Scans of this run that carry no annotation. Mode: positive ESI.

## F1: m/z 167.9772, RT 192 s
84.9670 72
98.9594 57
114.9474 64
116.9674 65
122.0147 52
125.0909 76
144.0010 69
144.9647 100
151.0965 64
167.9768 79

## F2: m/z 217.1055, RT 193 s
125.9820 31
144.1042 32
148.9996 36
149.9866 35
158.9756 33
170.9863 32
197.7794 43
205.0163 33
210.0025 41
217.1040 100

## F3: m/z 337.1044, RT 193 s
131.8486 100
172.0070 45
229.1385 60
242.0210 53
266.0176 60
271.9193 68
275.0988 62
277.0843 74
285.1813 54
335.2359 54

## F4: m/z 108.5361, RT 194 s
87.0017 53
88.0215 55
96.0100 60
97.0255 60
106.0356 100

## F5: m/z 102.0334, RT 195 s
79.0171 82
80.0160 16
84.9592 34
88.0230 100
88.0477 7
90.9101 8
95.0296 21
97.0271 73
98.0320 9
100.0346 18

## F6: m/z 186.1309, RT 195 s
100.0661 27
125.9836 29
133.0407 26
145.1086 25
162.0081 26
163.1145 100
164.1199 29
181.1269 26
184.0219 27
186.1295 31

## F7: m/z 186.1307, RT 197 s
99.9708 58
101.0621 65
109.0440 62
117.9793 100
121.9600 52
139.0749 57
143.9970 94
145.1044 68
163.1170 72
167.9764 74

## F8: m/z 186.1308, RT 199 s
128.9495 33
143.9993 41
145.0079 33
145.1060 37
162.0098 100
162.8901 39
162.9814 31
163.1161 87
182.1282 32
186.1316 31

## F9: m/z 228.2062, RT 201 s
104.9452 35
149.0578 44
149.1306 64
156.1355 60
167.0471 100
185.9932 45
188.0024 36
195.1709 38
199.0227 54
204.9764 49

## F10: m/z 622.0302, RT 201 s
84.0804 54
199.1265 46
243.9393 46
246.9763 47
351.9548 48
354.9975 46
373.9629 49
414.3975 46
415.9653 49
622.0266 100

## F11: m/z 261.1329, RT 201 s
87.0413 40
97.9886 50
143.9972 37
198.0954 34
203.0368 39
204.0341 34
212.9282 35
214.9289 37
221.0521 40
261.1309 100

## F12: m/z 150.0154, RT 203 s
87.0431 42
88.0085 42
98.9712 46
99.0009 48
121.0021 63
126.0601 50
128.0186 100
138.0706 45
144.8641 45
150.0139 89

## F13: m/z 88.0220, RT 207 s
79.0143 83
88.0215 100

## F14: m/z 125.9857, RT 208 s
84.9598 100
103.1020 17
107.0681 47
109.0667 38
125.9843 32

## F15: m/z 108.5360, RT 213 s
77.9978 45
79.0160 45
87.0016 100
97.0247 46
106.0295 41

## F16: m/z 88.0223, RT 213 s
79.0195 100
86.0073 52
88.0233 91

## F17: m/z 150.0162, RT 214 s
88.0438 56
97.9905 79
113.0177 8
131.9329 100
131.9672 73
132.0037 79
150.0134 78

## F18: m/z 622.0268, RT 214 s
223.0932 32
225.9471 25
249.1586 29
274.9302 29
306.9201 31
415.8999 24
432.8636 31
455.9978 31
541.0303 31
622.0263 100

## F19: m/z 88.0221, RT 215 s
88.0233 100
88.0736 44

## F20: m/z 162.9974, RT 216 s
84.9595 43
121.9705 69
139.9802 100
140.0280 42
140.0578 51
140.9882 37
144.0084 45
147.9841 38
149.9789 40
163.0005 42

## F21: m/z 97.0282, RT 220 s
94.8788 100
94.8923 36

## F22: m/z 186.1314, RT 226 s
84.9597 18
108.0454 14
127.0756 13
145.1044 44
146.1045 13
146.1280 12
162.0066 20
163.1148 100
181.1243 28
186.1300 62

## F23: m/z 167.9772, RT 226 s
84.9579 50
121.9686 41
125.0813 46
125.9866 70
126.9490 48
126.9815 41
139.0490 100
143.9778 46
145.0078 44
149.0628 47

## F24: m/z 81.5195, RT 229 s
77.0036 51
79.0171 100
79.2017 17

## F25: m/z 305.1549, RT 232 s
88.0347 49
110.0593 38
124.9931 44
153.0038 45
204.0240 41
214.9232 35
220.0684 78
257.9470 43
267.1018 42
305.1586 100

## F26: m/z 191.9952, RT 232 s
84.9597 20
97.9867 27
149.9500 20
149.9686 26
167.9478 26
167.9771 100
167.9982 24
169.9518 23
170.0647 27
176.0460 28

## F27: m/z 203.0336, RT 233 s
98.9871 54
106.9981 68
120.9759 58
143.9975 82
157.0661 58
160.9722 56
162.0060 61
164.0135 56
180.0164 100
193.1016 67

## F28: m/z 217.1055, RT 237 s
87.0448 25
144.0020 31
163.1460 25
169.9877 28
194.9458 29
198.0167 27
198.9887 27
210.0251 26
213.9765 24
217.1044 100

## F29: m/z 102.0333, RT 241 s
79.0173 100
84.9614 12
88.0028 15
88.0229 75
88.0420 17
91.0010 18
91.0238 18
97.0275 92
97.9335 11
100.0327 19

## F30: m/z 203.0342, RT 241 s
142.9321 39
143.9955 88
144.1016 87
160.9913 50
162.0067 100
162.9986 39
172.0563 57
180.0204 75
180.9973 45
200.0954 48

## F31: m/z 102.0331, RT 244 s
79.0150 67
84.9593 13
88.0209 100
89.0218 14
91.0254 14
97.0279 39
100.0299 18

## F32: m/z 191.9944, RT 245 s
89.0051 45
118.8873 57
123.1081 49
139.9780 52
140.0300 41
141.9809 58
145.0191 68
167.9767 100
168.9689 66
174.9514 68

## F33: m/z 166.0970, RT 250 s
84.9583 47
92.9535 29
96.9618 24
124.0868 82
131.0073 25
141.9875 22
142.9832 26
143.9996 45
149.9740 30
166.0972 100

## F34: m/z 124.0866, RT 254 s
84.9559 20
88.0289 32
109.0395 23
109.0582 16
116.9704 14
124.0852 100

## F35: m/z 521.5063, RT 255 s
83.0317 62
173.1324 60
345.1101 74
421.3468 76
425.2901 56
470.0684 61
498.5133 60
501.2649 66
503.2967 100
507.4878 57

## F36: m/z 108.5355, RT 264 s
88.3369 10
89.5200 21
97.0303 21
97.5127 34
98.5117 100
100.9509 20
105.5181 19
105.7245 10
106.0395 30

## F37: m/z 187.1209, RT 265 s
104.0163 9
116.0025 9
121.1025 8
129.0643 8
163.0013 8
163.1139 14
164.1150 11
181.1228 17
181.9559 9
187.1191 100

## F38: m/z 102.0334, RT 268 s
79.0165 39
80.0203 30
84.9429 7
88.0221 100
88.0550 9
89.0259 12
91.0275 26
91.9021 6
97.0275 17
100.0321 11

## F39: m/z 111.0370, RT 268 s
77.9976 60
79.0166 66
87.0017 54
88.0209 100
96.0078 48
97.0264 57
98.0180 59
99.0136 93
101.9502 60
106.0334 54

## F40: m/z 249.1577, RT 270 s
83.0824 27
84.9613 27
136.0735 100
151.9822 26
154.0815 36
166.9955 28
172.1005 28
185.0560 22
197.9972 31
222.9417 34

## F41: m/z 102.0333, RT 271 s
79.0159 29
81.0471 8
84.9595 9
88.0223 100
91.0237 15
97.0293 33
99.8890 6
100.0311 21

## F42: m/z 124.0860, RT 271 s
90.0193 15
100.0242 17
100.9729 2
124.0875 100

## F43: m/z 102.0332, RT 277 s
79.0168 100
82.9539 5
83.0101 10
84.9615 14
88.0227 80
91.0258 14
92.0187 12
96.9327 9
97.0275 34
102.0348 21

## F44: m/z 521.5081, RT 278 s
161.9853 51
213.9827 61
341.2544 57
358.8288 48
396.0131 54
398.9662 46
432.0704 54
438.0294 61
498.5007 73
507.4944 100

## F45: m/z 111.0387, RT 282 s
79.0165 100
87.0132 23
88.0208 87
88.0661 6
91.0331 27
96.0048 21
97.0048 36
97.0289 88
99.0117 27
107.9562 17

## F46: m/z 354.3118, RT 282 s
97.1019 67
149.1374 93
165.1607 39
168.1431 57
184.1642 44
276.1640 39
283.2831 45
313.3127 41
323.9520 47
354.3105 100

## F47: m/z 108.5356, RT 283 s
87.0021 89
88.0214 100
93.0570 63
96.0048 57
97.0264 93
106.0333 80

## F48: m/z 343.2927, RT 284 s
95.0623 31
183.1728 26
188.1001 28
209.1183 37
219.0932 35
240.2347 100
241.2338 26
269.2596 32
297.1041 28
309.0761 41

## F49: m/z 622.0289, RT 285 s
172.9598 39
229.9274 40
251.9659 44
331.9601 38
351.9533 47
436.8439 37
458.9748 37
498.5890 34
565.3687 34
622.0258 100

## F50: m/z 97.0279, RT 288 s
76.5142 85
78.0014 100
92.5268 100

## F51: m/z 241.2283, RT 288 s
116.0629 26
121.0198 23
143.0728 22
170.0052 18
179.0105 27
179.0850 17
181.0753 18
199.0034 21
213.1869 21
241.2287 100

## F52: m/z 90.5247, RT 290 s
79.0188 47
81.3194 24
81.3839 17
85.5183 29
88.0218 100
90.5236 30

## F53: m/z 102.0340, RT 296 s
79.0165 40
87.9833 15
88.0225 100
88.0775 5
89.0992 4
97.0264 22
100.0321 13

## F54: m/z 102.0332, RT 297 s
79.0152 50
84.9613 8
88.0226 100
89.0260 10
97.0300 18
100.0316 13

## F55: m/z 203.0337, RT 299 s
90.9765 36
142.0612 36
143.9982 55
144.9900 44
160.9886 47
162.0050 100
179.0129 44
179.9931 35
180.0172 44
191.0296 37

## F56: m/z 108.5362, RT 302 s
80.0212 98
90.9498 87
96.0088 56
97.0255 91
98.0141 100
98.9137 25

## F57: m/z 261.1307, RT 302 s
113.0557 23
136.0686 20
138.0984 17
148.0930 37
162.0065 18
171.1030 20
181.0079 22
203.0337 19
237.9642 17
261.1324 100

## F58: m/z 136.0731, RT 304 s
101.0230 14
124.0081 17
124.0568 22
128.9629 10
136.0732 100

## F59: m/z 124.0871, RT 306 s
82.0240 14
84.9597 11
91.0239 16
97.0091 12
105.9600 14
124.0857 100

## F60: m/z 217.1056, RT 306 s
97.9927 43
101.0571 34
145.1012 30
158.0770 33
161.0606 28
171.0020 32
175.0898 31
195.0239 41
206.0511 26
217.1038 100

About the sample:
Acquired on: maXis
Run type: blank
Method: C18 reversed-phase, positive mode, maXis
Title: Skin of the Hadza - C18-LC-MS/MS Positive Polarity
Tags: food, honey, plants, environment
